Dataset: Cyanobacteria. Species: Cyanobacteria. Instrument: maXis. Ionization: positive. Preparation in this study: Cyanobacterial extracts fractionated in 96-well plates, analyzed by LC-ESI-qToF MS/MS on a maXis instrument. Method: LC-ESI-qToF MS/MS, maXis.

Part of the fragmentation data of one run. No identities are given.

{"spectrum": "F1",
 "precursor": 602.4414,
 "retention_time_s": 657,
 "mz": [129.993, 161.064, 173.078, 174.029, 174.082, 179.071, 180.971, 197.979, 225.077, 226.952, 226.984, 285.212, 294.941, 362.928, 378.180, 401.941, 430.916, 433.258, 490.322, 493.282, 600.416, 602.439],
 "intensity": [7, 7, 9, 6, 7, 9, 6, 6, 7, 11, 7, 7, 11, 15, 9, 10, 9, 9, 24, 10, 10, 100]}

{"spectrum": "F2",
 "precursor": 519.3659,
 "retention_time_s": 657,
 "mz": [90.975, 95.087, 178.120, 182.118, 246.949, 270.279, 270.315, 283.102, 347.179, 363.255, 407.240, 413.891, 417.271, 439.287, 454.182, 455.317, 477.319, 503.428, 516.514, 517.222, 517.511, 519.364],
 "intensity": [3, 3, 3, 3, 3, 4, 9, 3, 3, 3, 7, 3, 4, 3, 3, 5, 4, 3, 3, 5, 4, 100]}

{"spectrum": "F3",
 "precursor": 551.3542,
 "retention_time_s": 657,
 "mz": [134.022, 195.055, 208.947, 226.952, 237.103, 293.176, 298.355, 303.152, 312.309, 345.006, 464.521, 465.241, 466.256, 481.266, 482.292, 492.553, 518.839, 519.832, 548.355, 549.368, 549.430, 551.356],
 "intensity": [12, 11, 11, 18, 10, 11, 20, 10, 11, 11, 11, 11, 11, 23, 15, 17, 11, 11, 11, 13, 12, 100]}

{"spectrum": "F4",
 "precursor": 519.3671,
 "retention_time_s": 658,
 "mz": [165.012, 216.921, 226.955, 227.960, 270.312, 295.111, 337.169, 364.249, 407.241, 455.309, 464.525, 475.181, 477.309, 485.290, 491.951, 496.357, 503.319, 506.782, 509.357, 516.543, 517.373, 519.366],
 "intensity": [1, 1, 1, 1, 1, 1, 1, 1, 3, 1, 1, 1, 1, 1, 1, 1, 1, 1, 1, 1, 2, 100]}

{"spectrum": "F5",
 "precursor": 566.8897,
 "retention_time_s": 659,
 "mz": [137.110, 143.158, 158.962, 226.950, 242.202, 247.900, 255.127, 255.284, 264.288, 269.951, 280.267, 293.223, 294.937, 308.899, 325.084, 362.926, 430.917, 497.337, 534.817, 563.523, 564.616, 565.345],
 "intensity": [14, 16, 25, 100, 16, 14, 20, 14, 16, 15, 22, 15, 47, 19, 16, 82, 31, 17, 14, 27, 18, 30]}

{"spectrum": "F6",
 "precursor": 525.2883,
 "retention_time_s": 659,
 "mz": [181.043, 186.887, 200.104, 216.924, 270.315, 315.168, 328.704, 354.377, 393.056, 420.978, 455.311, 456.319, 464.523, 465.523, 494.311, 516.135, 522.597, 522.703, 523.003, 523.601, 523.745, 525.288],
 "intensity": [1, 1, 1, 1, 6, 2, 1, 1, 1, 1, 7, 2, 2, 2, 1, 1, 100, 2, 2, 60, 1, 13]}

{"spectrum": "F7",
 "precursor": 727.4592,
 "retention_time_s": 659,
 "mz": [158.965, 165.018, 187.061, 200.941, 226.952, 252.872, 294.949, 295.005, 306.180, 442.211, 456.849, 495.567, 567.319, 568.322, 569.312, 570.297, 654.439, 685.440, 686.439, 723.532, 725.444, 727.457],
 "intensity": [7, 6, 5, 6, 8, 10, 5, 6, 6, 6, 5, 6, 6, 6, 8, 6, 7, 13, 6, 7, 9, 100]}

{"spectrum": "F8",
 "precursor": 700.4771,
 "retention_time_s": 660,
 "mz": [158.964, 203.148, 226.952, 228.141, 256.134, 274.139, 275.146, 292.156, 302.139, 320.150, 321.147, 363.235, 416.203, 430.912, 498.904, 528.328, 585.381, 640.455, 641.461, 697.407, 698.633, 700.477],
 "intensity": [7, 5, 29, 6, 10, 9, 6, 6, 5, 13, 9, 5, 12, 28, 11, 19, 6, 13, 12, 9, 6, 100]}

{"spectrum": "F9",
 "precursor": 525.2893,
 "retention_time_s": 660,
 "mz": [89.062, 254.291, 270.317, 271.318, 320.869, 455.315, 456.312, 458.829, 492.785, 522.597, 523.383, 523.599, 525.288],
 "intensity": [1, 1, 3, 1, 1, 5, 3, 1, 1, 100, 1, 43, 6]}

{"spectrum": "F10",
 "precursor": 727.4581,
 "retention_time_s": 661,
 "mz": [159.005, 216.968, 227.004, 234.175, 252.939, 257.162, 311.295, 319.101, 378.995, 420.982, 520.516, 565.899, 567.451, 568.454, 569.462, 642.579, 657.531, 685.597, 686.604, 687.615, 708.298, 725.622],
 "intensity": [36, 36, 67, 34, 48, 34, 39, 45, 37, 34, 37, 36, 44, 72, 50, 36, 43, 88, 60, 66, 36, 100]}

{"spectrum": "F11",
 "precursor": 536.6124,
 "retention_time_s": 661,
 "mz": [133.019, 186.940, 191.226, 201.103, 227.004, 266.029, 267.036, 284.334, 298.349, 312.367, 319.865, 405.136, 455.418, 467.353, 478.652, 483.677, 492.582, 522.634, 532.982, 533.506, 533.703, 534.702],
 "intensity": [56, 53, 42, 46, 56, 100, 67, 51, 52, 45, 53, 60, 43, 49, 47, 45, 47, 48, 46, 79, 70, 96]}

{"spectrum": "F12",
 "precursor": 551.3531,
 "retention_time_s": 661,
 "mz": [122.122, 127.072, 144.163, 159.158, 184.934, 223.157, 227.014, 228.171, 242.304, 269.941, 284.357, 287.913, 311.375, 322.216, 341.353, 426.324, 465.352, 470.336, 481.378, 482.390, 492.668, 549.473],
 "intensity": [59, 67, 52, 83, 71, 61, 80, 72, 59, 59, 75, 80, 58, 62, 64, 78, 64, 57, 64, 93, 90, 100]}

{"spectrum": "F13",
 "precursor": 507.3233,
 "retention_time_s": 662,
 "mz": [117.985, 171.106, 227.958, 257.321, 267.243, 307.985, 314.319, 352.893, 358.325, 421.333, 437.343, 437.451, 440.437, 441.405, 441.888, 489.398, 492.691, 504.417, 504.568, 505.382, 505.445, 505.504],
 "intensity": [21, 24, 22, 24, 24, 25, 24, 22, 25, 22, 100, 27, 22, 51, 27, 27, 26, 23, 30, 25, 46, 23]}

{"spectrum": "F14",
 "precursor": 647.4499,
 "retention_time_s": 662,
 "mz": [108.133, 122.154, 134.047, 159.041, 227.060, 270.222, 291.256, 310.145, 311.057, 347.354, 358.324, 363.112, 423.406, 441.509, 445.147, 535.580, 536.580, 559.462, 631.904, 644.967, 645.799, 645.861],
 "intensity": [23, 24, 26, 30, 51, 28, 23, 31, 24, 30, 24, 42, 33, 22, 27, 100, 77, 27, 22, 23, 32, 29]}

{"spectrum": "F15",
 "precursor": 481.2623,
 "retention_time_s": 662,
 "mz": [191.000, 244.051, 277.267, 278.229, 280.225, 295.335, 312.229, 325.920, 396.340, 414.419, 441.513, 442.506, 446.513, 448.513, 459.533, 478.497, 478.567, 479.567],
 "intensity": [45, 43, 40, 39, 50, 33, 38, 51, 39, 35, 100, 60, 33, 62, 37, 50, 51, 34]}

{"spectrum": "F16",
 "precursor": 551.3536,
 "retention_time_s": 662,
 "mz": [122.154, 155.136, 186.174, 218.174, 227.059, 277.834, 407.390, 432.123, 477.996, 481.495, 483.408, 483.505, 489.375, 491.469, 494.779, 502.457, 507.202, 508.045, 521.641, 534.778, 548.627, 549.841],
 "intensity": [84, 43, 39, 40, 69, 39, 35, 44, 40, 100, 35, 69, 40, 36, 36, 35, 37, 42, 54, 44, 45, 36]}

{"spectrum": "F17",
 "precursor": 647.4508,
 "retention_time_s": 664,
 "mz": [209.131, 211.235, 227.059, 231.050, 291.255, 363.100, 403.437, 405.397, 406.398, 425.798, 430.457, 448.127, 451.444, 509.478, 516.145, 535.591, 548.587, 644.674, 644.962, 645.637, 645.693, 645.805],
 "intensity": [32, 31, 28, 30, 33, 34, 33, 48, 28, 36, 28, 48, 37, 28, 28, 100, 28, 37, 30, 30, 33, 44]}

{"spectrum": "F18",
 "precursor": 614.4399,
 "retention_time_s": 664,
 "mz": [159.049, 185.209, 209.140, 227.061, 228.064, 234.186, 265.125, 281.172, 293.314, 353.068, 372.353, 390.379, 456.548, 502.557, 503.566, 559.792, 575.156, 610.870, 610.983, 611.170, 611.669, 612.862],
 "intensity": [22, 23, 33, 22, 31, 22, 20, 24, 20, 26, 20, 46, 29, 100, 25, 27, 23, 22, 24, 21, 22, 31]}

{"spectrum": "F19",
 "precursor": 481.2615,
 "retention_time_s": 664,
 "mz": [149.099, 165.179, 185.209, 201.050, 244.062, 261.256, 276.783, 284.325, 298.753, 311.377, 312.960, 313.245, 315.312, 316.243, 359.403, 414.470, 441.511, 442.512, 443.525, 478.497, 479.395, 479.573],
 "intensity": [8, 11, 11, 9, 8, 9, 10, 10, 10, 9, 9, 11, 7, 11, 8, 9, 100, 14, 6, 12, 9, 7]}

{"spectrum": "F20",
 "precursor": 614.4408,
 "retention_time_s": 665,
 "mz": [174.213, 176.044, 227.061, 271.113, 300.300, 312.080, 380.320, 390.375, 407.152, 448.121, 475.163, 502.554, 503.323, 503.558, 558.649, 570.026, 579.696, 583.214, 611.640, 611.723, 612.221, 612.724],
 "intensity": [13, 13, 28, 12, 11, 20, 11, 40, 11, 12, 11, 100, 12, 22, 12, 11, 12, 14, 31, 19, 11, 19]}

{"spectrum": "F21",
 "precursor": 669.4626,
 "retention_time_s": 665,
 "mz": [117.111, 181.213, 214.258, 227.064, 243.048, 266.092, 363.108, 365.223, 369.405, 383.381, 392.039, 431.124, 528.683, 540.967, 581.667, 600.675, 626.113, 667.045, 667.400, 667.724, 667.805, 667.858],
 "intensity": [41, 34, 42, 99, 39, 84, 72, 45, 37, 40, 39, 74, 39, 35, 39, 65, 46, 36, 49, 100, 49, 76]}

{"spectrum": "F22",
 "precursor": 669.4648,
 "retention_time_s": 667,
 "mz": [159.039, 189.177, 227.061, 251.247, 266.091, 279.322, 309.286, 363.100, 421.070, 431.116, 470.155, 514.562, 566.693, 622.203, 633.165, 659.274, 659.777, 666.261, 666.939, 667.320, 667.713, 667.875],
 "intensity": [37, 23, 100, 40, 35, 21, 21, 51, 22, 38, 21, 23, 23, 25, 24, 30, 26, 22, 33, 22, 92, 46]}

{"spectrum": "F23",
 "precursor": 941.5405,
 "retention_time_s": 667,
 "mz": [122.158, 130.051, 159.040, 201.049, 227.060, 271.119, 363.104, 431.137, 494.806, 495.804, 496.811, 522.852, 523.852, 524.855, 538.483, 570.500, 571.517, 585.544, 635.164, 669.806, 742.229, 939.568],
 "intensity": [12, 11, 30, 10, 57, 11, 18, 17, 100, 36, 13, 57, 20, 16, 13, 10, 12, 17, 13, 11, 14, 11]}

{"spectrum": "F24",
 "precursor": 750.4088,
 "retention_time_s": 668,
 "mz": [159.044, 219.140, 227.061, 380.098, 538.173, 653.629, 669.746, 673.789, 683.761, 693.680, 694.678, 695.678, 697.704, 709.111, 709.722, 710.724, 711.723, 711.843, 712.725, 713.730, 747.205, 748.213],
 "intensity": [1, 1, 3, 1, 1, 2, 1, 1, 1, 4, 2, 3, 1, 1, 100, 46, 60, 1, 19, 2, 5, 2]}

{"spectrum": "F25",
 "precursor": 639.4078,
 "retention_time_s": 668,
 "mz": [108.133, 130.054, 198.077, 216.197, 227.067, 235.110, 261.272, 301.307, 346.975, 364.119, 372.260, 376.377, 383.396, 402.122, 418.098, 440.087, 501.078, 539.578, 569.592, 571.704, 600.795, 637.869],
 "intensity": [43, 45, 55, 48, 72, 50, 45, 42, 63, 44, 50, 46, 50, 66, 46, 41, 41, 46, 100, 49, 42, 45]}

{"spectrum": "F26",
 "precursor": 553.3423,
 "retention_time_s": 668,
 "mz": [106.118, 122.151, 145.192, 162.154, 217.205, 227.056, 287.290, 291.360, 349.352, 363.103, 441.427, 482.507, 497.518, 498.525, 499.523, 515.542, 534.789, 543.572, 550.607, 550.889, 551.621, 551.738],
 "intensity": [8, 8, 8, 9, 8, 8, 7, 8, 8, 8, 21, 8, 100, 21, 9, 8, 8, 8, 8, 40, 71, 7]}

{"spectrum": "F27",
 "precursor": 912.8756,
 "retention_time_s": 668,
 "mz": [159.042, 160.054, 228.066, 243.046, 266.090, 363.103, 407.477, 431.127, 441.507, 448.123, 494.673, 494.804, 495.760, 495.809, 496.814, 522.840, 597.560, 877.723, 909.013, 910.055, 911.066, 911.103],
 "intensity": [8, 5, 7, 5, 7, 5, 5, 6, 6, 5, 6, 100, 5, 25, 8, 6, 5, 4, 5, 10, 5, 9]}

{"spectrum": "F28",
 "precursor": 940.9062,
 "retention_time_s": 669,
 "mz": [159.196, 227.060, 327.240, 410.670, 455.545, 494.802, 495.809, 496.809, 499.446, 512.817, 520.818, 521.742, 522.847, 523.858, 524.869, 526.073, 557.508, 635.173, 642.052, 669.353, 673.619, 907.345],
 "intensity": [10, 76, 10, 11, 11, 100, 42, 29, 13, 16, 10, 13, 73, 43, 16, 12, 17, 14, 12, 11, 10, 11]}

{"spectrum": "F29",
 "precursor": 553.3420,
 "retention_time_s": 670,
 "mz": [130.046, 308.261, 309.275, 341.369, 351.103, 364.325, 385.330, 402.134, 441.430, 485.103, 485.497, 492.787, 497.518, 498.521, 499.529, 508.762, 519.101, 550.637, 550.888, 550.971, 551.620, 551.727],
 "intensity": [7, 7, 8, 7, 7, 7, 7, 7, 12, 7, 8, 14, 100, 29, 19, 8, 7, 8, 30, 12, 84, 12]}

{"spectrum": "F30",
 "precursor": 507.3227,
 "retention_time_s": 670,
 "mz": [166.170, 176.173, 227.058, 245.240, 305.297, 335.407, 354.082, 357.412, 359.395, 397.425, 398.434, 437.454, 438.443, 441.508, 442.512, 458.517, 469.559, 476.525, 484.090, 492.789, 504.569, 505.563],
 "intensity": [43, 43, 71, 44, 43, 43, 46, 45, 50, 46, 45, 96, 64, 65, 100, 46, 48, 43, 45, 65, 51, 62]}

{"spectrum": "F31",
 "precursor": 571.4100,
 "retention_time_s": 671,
 "mz": [125.151, 163.019, 221.254, 227.059, 233.096, 266.092, 301.266, 312.100, 315.362, 353.071, 363.104, 372.421, 432.105, 432.358, 437.406, 461.194, 461.489, 479.058, 535.692, 568.583, 568.671, 569.591],
 "intensity": [8, 7, 7, 6, 7, 7, 7, 8, 6, 7, 10, 7, 6, 8, 7, 8, 7, 9, 9, 9, 8, 100]}

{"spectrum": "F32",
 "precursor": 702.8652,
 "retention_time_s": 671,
 "mz": [159.041, 227.061, 228.061, 266.091, 269.090, 339.341, 350.350, 363.103, 431.119, 459.553, 499.135, 500.145, 528.586, 533.546, 537.494, 539.550, 567.167, 639.706, 670.293, 696.191, 699.799, 700.834],
 "intensity": [29, 100, 8, 13, 7, 6, 6, 20, 65, 7, 6, 9, 9, 7, 7, 7, 13, 7, 7, 8, 10, 17]}

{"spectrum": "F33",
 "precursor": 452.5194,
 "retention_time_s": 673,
 "mz": [136.178, 189.863, 221.080, 246.239, 265.212, 272.030, 283.329, 318.111, 334.289, 336.999, 378.028, 385.328, 385.361, 385.433, 413.460, 414.471, 449.490, 449.521, 450.454, 450.517, 450.678, 452.523],
 "intensity": [67, 59, 66, 59, 75, 80, 100, 64, 67, 57, 74, 82, 56, 97, 62, 59, 72, 80, 74, 57, 62, 57]}

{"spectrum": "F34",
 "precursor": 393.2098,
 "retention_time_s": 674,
 "mz": [149.101, 159.042, 186.982, 189.043, 227.058, 259.242, 332.334, 390.448, 391.349, 391.399, 391.436, 391.462],
 "intensity": [50, 79, 36, 37, 50, 35, 42, 35, 35, 68, 100, 49]}

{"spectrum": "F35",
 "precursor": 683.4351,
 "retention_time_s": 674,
 "mz": [108.017, 163.019, 201.078, 227.062, 237.279, 253.004, 257.201, 263.251, 301.311, 305.311, 315.319, 335.345, 353.008, 363.098, 403.137, 455.351, 463.505, 516.140, 613.645, 628.919, 679.813, 681.743],
 "intensity": [51, 57, 52, 81, 43, 45, 44, 44, 49, 41, 41, 44, 49, 100, 46, 43, 42, 44, 42, 43, 45, 74]}

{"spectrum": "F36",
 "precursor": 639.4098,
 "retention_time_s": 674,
 "mz": [139.149, 159.043, 185.214, 214.220, 227.061, 241.214, 340.384, 357.356, 380.099, 433.452, 468.507, 521.831, 553.540, 569.584, 573.671, 599.776, 601.708, 602.817, 615.028, 637.143, 637.694, 637.829],
 "intensity": [39, 62, 40, 43, 60, 40, 46, 45, 39, 40, 45, 52, 41, 54, 63, 41, 39, 40, 46, 40, 61, 100]}

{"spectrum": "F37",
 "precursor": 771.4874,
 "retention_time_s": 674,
 "mz": [203.163, 227.059, 228.071, 244.061, 363.100, 369.373, 390.452, 431.122, 499.136, 500.157, 542.987, 567.152, 568.277, 570.120, 597.783, 635.180, 639.346, 677.888, 703.214, 734.351, 768.972, 769.814],
 "intensity": [11, 100, 13, 11, 27, 9, 11, 52, 27, 9, 13, 15, 10, 11, 9, 18, 10, 10, 10, 10, 10, 13]}

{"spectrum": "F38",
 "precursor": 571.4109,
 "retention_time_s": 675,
 "mz": [184.189, 227.059, 255.273, 295.326, 297.237, 309.385, 310.387, 333.289, 364.211, 365.097, 371.396, 433.137, 436.345, 439.371, 494.819, 504.144, 512.826, 535.693, 540.608, 553.657, 569.317, 569.591],
 "intensity": [9, 14, 8, 13, 9, 18, 11, 9, 8, 11, 9, 8, 8, 9, 9, 9, 8, 9, 9, 9, 10, 100]}

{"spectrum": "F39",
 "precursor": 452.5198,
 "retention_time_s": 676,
 "mz": [179.081, 217.026, 290.273, 313.325, 329.318, 329.343, 368.418, 373.386, 385.374, 435.207, 449.475, 450.432, 450.467, 450.505],
 "intensity": [98, 77, 77, 94, 74, 100, 77, 77, 51, 81, 87, 74, 81, 94]}

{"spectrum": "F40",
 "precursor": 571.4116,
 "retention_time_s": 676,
 "mz": [153.139, 203.158, 229.065, 266.093, 283.306, 291.262, 295.079, 299.115, 314.053, 353.163, 363.102, 411.414, 425.396, 469.539, 478.977, 503.538, 516.132, 540.611, 566.179, 568.581, 568.623, 569.587],
 "intensity": [5, 6, 5, 9, 6, 7, 6, 6, 6, 5, 11, 6, 7, 6, 5, 5, 6, 6, 6, 7, 7, 100]}

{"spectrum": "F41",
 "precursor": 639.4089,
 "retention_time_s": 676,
 "mz": [106.118, 133.150, 201.075, 227.064, 233.194, 285.959, 355.407, 375.386, 380.114, 400.389, 405.115, 433.080, 437.395, 438.078, 471.349, 505.170, 520.837, 569.579, 570.595, 572.685, 574.689, 635.784],
 "intensity": [38, 36, 36, 75, 45, 39, 40, 41, 44, 37, 54, 40, 46, 41, 39, 43, 69, 48, 53, 100, 37, 49]}

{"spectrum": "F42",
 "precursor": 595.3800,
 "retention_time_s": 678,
 "mz": [130.049, 159.039, 184.978, 215.198, 227.060, 259.236, 295.081, 331.342, 350.374, 363.101, 457.450, 459.244, 464.744, 525.539, 527.541, 538.854, 553.565, 562.556, 591.649, 592.623, 592.749, 593.219],
 "intensity": [38, 60, 57, 31, 50, 33, 54, 33, 31, 41, 35, 31, 35, 100, 51, 32, 47, 40, 40, 54, 40, 40]}

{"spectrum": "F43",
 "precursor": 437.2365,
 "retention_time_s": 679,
 "mz": [149.058, 173.119, 184.928, 185.927, 214.174, 266.037, 301.031, 320.941, 353.215, 356.955, 371.252, 372.259, 397.096, 397.334, 434.388, 434.878, 435.340, 435.388],
 "intensity": [57, 48, 100, 51, 58, 60, 47, 32, 60, 79, 44, 49, 61, 57, 52, 68, 42, 52]}

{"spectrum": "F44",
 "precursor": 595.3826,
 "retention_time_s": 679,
 "mz": [130.019, 141.087, 184.933, 227.005, 228.285, 250.940, 252.948, 253.311, 280.330, 301.280, 303.329, 308.981, 318.308, 325.138, 391.996, 431.024, 441.407, 525.412, 526.417, 592.590, 593.466, 593.562],
 "intensity": [38, 37, 48, 68, 47, 34, 37, 33, 31, 33, 34, 32, 31, 32, 36, 32, 37, 100, 50, 34, 36, 47]}

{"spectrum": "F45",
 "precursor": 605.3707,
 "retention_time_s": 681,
 "mz": [122.082, 149.049, 182.123, 226.953, 267.009, 282.316, 309.237, 362.930, 371.166, 401.946, 403.190, 418.303, 469.322, 470.342, 545.501, 563.520, 569.388, 570.397, 593.144, 601.476, 603.371, 605.373],
 "intensity": [9, 13, 8, 19, 9, 8, 17, 9, 9, 13, 9, 9, 10, 14, 9, 10, 24, 12, 9, 9, 17, 100]}

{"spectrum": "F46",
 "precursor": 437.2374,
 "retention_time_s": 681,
 "mz": [129.990, 168.045, 185.898, 214.247, 226.954, 249.105, 258.310, 282.315, 320.862, 322.849, 368.198, 369.138, 371.157, 375.285, 389.179, 403.194, 434.281, 434.357, 434.735, 435.297, 435.343, 437.237],
 "intensity": [9, 5, 4, 5, 4, 6, 5, 5, 5, 5, 4, 4, 7, 5, 4, 5, 9, 4, 5, 7, 8, 100]}

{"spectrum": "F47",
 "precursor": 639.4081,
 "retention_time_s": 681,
 "mz": [158.965, 167.010, 226.946, 231.176, 242.251, 243.120, 243.947, 270.975, 283.265, 284.295, 363.929, 417.339, 474.226, 474.820, 522.588, 569.293, 574.319, 606.406, 636.416, 636.507, 637.579, 639.406],
 "intensity": [9, 6, 15, 7, 8, 6, 6, 9, 8, 7, 9, 6, 7, 6, 6, 11, 8, 9, 7, 6, 6, 100]}

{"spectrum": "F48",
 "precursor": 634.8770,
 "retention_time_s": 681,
 "mz": [153.055, 158.964, 226.950, 247.205, 265.982, 283.260, 294.943, 297.989, 362.926, 363.931, 387.156, 430.915, 431.919, 498.899, 498.954, 569.323, 631.119, 631.580, 632.114, 632.589, 632.654, 633.109],
 "intensity": [17, 100, 94, 13, 15, 24, 18, 14, 76, 23, 15, 94, 17, 36, 15, 29, 16, 24, 17, 22, 15, 18]}

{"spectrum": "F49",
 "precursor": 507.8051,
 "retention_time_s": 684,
 "mz": [171.029, 255.280, 258.279, 268.296, 286.128, 364.147, 397.233, 422.933, 425.151, 437.236, 441.295, 459.217, 469.325, 469.382, 473.306, 492.542, 496.341, 500.340, 504.498, 504.825, 505.312, 507.804],
 "intensity": [36, 68, 45, 31, 31, 37, 83, 30, 31, 100, 86, 41, 87, 34, 30, 100, 40, 40, 38, 34, 47, 70]}

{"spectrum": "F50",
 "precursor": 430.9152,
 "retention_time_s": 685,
 "mz": [91.000, 158.963, 189.095, 221.131, 226.952, 227.015, 227.955, 262.134, 293.176, 311.290, 318.875, 345.161, 362.926, 363.247, 374.261, 415.261, 427.336, 428.213, 428.711, 429.249, 429.274, 429.321],
 "intensity": [9, 16, 7, 5, 100, 8, 15, 6, 8, 6, 6, 5, 14, 7, 7, 11, 8, 9, 7, 14, 11, 6]}

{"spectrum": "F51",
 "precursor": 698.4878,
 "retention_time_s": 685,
 "mz": [122.090, 158.963, 225.105, 226.952, 284.098, 362.927, 420.832, 430.920, 437.113, 472.370, 482.249, 487.339, 492.857, 563.871, 566.890, 589.383, 623.518, 680.077, 691.570, 696.457, 696.521, 698.487],
 "intensity": [9, 10, 10, 100, 13, 20, 10, 34, 9, 9, 9, 10, 9, 11, 12, 18, 9, 9, 13, 14, 12, 78]}

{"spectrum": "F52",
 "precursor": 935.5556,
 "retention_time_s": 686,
 "mz": [226.950, 362.923, 455.310, 476.260, 477.263, 480.252, 494.562, 503.243, 504.247, 505.247, 520.243, 521.255, 522.600, 606.274, 607.256, 608.256, 693.290, 694.292, 695.295, 831.539, 933.580, 935.553],
 "intensity": [7, 4, 4, 4, 3, 4, 4, 84, 29, 5, 9, 4, 4, 5, 19, 4, 35, 15, 5, 4, 4, 100]}

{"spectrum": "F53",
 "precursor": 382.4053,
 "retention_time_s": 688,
 "mz": [146.152, 158.144, 175.956, 195.130, 226.953, 243.944, 307.997, 324.334, 340.348, 343.133, 380.206, 382.404],
 "intensity": [6, 5, 5, 5, 4, 5, 4, 4, 6, 4, 5, 100]}

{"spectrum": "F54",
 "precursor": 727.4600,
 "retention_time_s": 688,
 "mz": [226.950, 230.932, 244.919, 271.076, 309.160, 311.180, 320.864, 339.310, 364.070, 399.021, 431.099, 455.161, 491.427, 616.380, 657.357, 685.430, 686.437, 698.476, 698.988, 724.354, 725.523, 727.456],
 "intensity": [19, 6, 6, 6, 6, 7, 6, 6, 6, 7, 6, 7, 7, 7, 7, 24, 10, 7, 7, 7, 8, 100]}

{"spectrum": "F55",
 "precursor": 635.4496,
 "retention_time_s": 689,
 "mz": [158.965, 175.088, 184.889, 226.911, 226.952, 294.936, 311.298, 320.888, 362.925, 430.914, 465.189, 498.898, 521.299, 523.335, 524.329, 569.321, 570.320, 579.392, 632.132, 632.444, 633.449, 635.444],
 "intensity": [12, 7, 11, 7, 74, 14, 8, 7, 56, 34, 7, 8, 9, 17, 8, 11, 8, 6, 7, 7, 14, 100]}

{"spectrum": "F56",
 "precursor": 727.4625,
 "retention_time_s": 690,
 "mz": [117.093, 135.000, 158.962, 226.946, 244.132, 265.960, 282.957, 299.165, 375.203, 379.913, 420.895, 472.935, 588.117, 590.828, 618.387, 619.452, 657.356, 685.431, 685.680, 686.430, 687.438, 727.457],
 "intensity": [9, 7, 7, 22, 9, 8, 9, 7, 7, 7, 7, 7, 10, 8, 8, 10, 11, 10, 9, 17, 7, 100]}

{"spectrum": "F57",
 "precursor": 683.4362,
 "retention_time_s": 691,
 "mz": [122.128, 147.105, 149.080, 159.004, 173.174, 201.122, 227.009, 231.253, 267.069, 281.120, 285.075, 306.250, 341.097, 359.108, 429.194, 431.184, 464.362, 507.392, 599.455, 602.040, 620.583, 681.515],
 "intensity": [58, 58, 77, 65, 49, 49, 76, 50, 55, 52, 72, 65, 96, 100, 79, 50, 54, 57, 49, 56, 52, 51]}

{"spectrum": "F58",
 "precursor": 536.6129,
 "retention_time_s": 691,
 "mz": [122.127, 130.017, 159.003, 200.919, 227.010, 266.022, 276.219, 352.881, 363.014, 402.023, 413.415, 438.391, 450.315, 469.449, 492.665, 521.423, 533.502, 533.706, 534.542, 534.573, 534.705, 534.958],
 "intensity": [16, 41, 17, 17, 19, 32, 16, 16, 14, 14, 15, 16, 16, 35, 32, 15, 23, 100, 15, 16, 39, 17]}

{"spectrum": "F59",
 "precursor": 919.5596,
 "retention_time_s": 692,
 "mz": [157.159, 227.063, 228.067, 295.077, 361.402, 438.718, 441.512, 448.130, 465.450, 477.494, 503.481, 607.550, 799.928, 832.956, 833.953, 834.951, 875.996, 876.998, 901.989, 902.978, 916.058, 918.046],
 "intensity": [31, 100, 33, 43, 29, 38, 48, 30, 41, 32, 44, 39, 31, 72, 64, 43, 34, 30, 67, 35, 59, 51]}

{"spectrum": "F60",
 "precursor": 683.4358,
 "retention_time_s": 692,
 "mz": [106.114, 136.181, 165.154, 202.138, 221.191, 225.154, 227.061, 295.250, 299.214, 327.399, 429.299, 429.454, 430.290, 431.135, 451.102, 499.143, 597.312, 597.621, 679.772, 681.262, 681.829, 681.877],
 "intensity": [51, 52, 59, 53, 51, 73, 69, 65, 51, 68, 95, 52, 81, 100, 52, 73, 52, 68, 69, 52, 54, 70]}

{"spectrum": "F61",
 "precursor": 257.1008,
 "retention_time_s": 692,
 "mz": [156.144, 171.184, 189.178, 209.203, 252.018, 255.286],
 "intensity": [82, 82, 100, 76, 80, 94]}

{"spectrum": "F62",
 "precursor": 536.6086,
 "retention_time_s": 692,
 "mz": [201.045, 227.060, 252.290, 259.182, 266.092, 291.952, 301.107, 310.359, 316.945, 337.094, 404.142, 451.719, 469.552, 492.790, 494.838, 496.770, 522.788, 533.670, 533.716, 533.835, 534.603, 534.835],
 "intensity": [48, 63, 24, 23, 59, 25, 23, 28, 28, 30, 28, 24, 24, 37, 23, 26, 23, 30, 38, 99, 24, 100]}

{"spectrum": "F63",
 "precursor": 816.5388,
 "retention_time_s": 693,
 "mz": [108.137, 159.039, 227.061, 228.067, 256.254, 295.082, 318.108, 323.268, 339.298, 347.150, 379.365, 389.113, 431.117, 482.967, 485.569, 499.134, 567.156, 748.909, 759.863, 802.221, 814.609, 814.945],
 "intensity": [73, 48, 100, 53, 47, 51, 47, 76, 57, 51, 89, 60, 63, 49, 50, 69, 80, 66, 76, 56, 59, 72]}
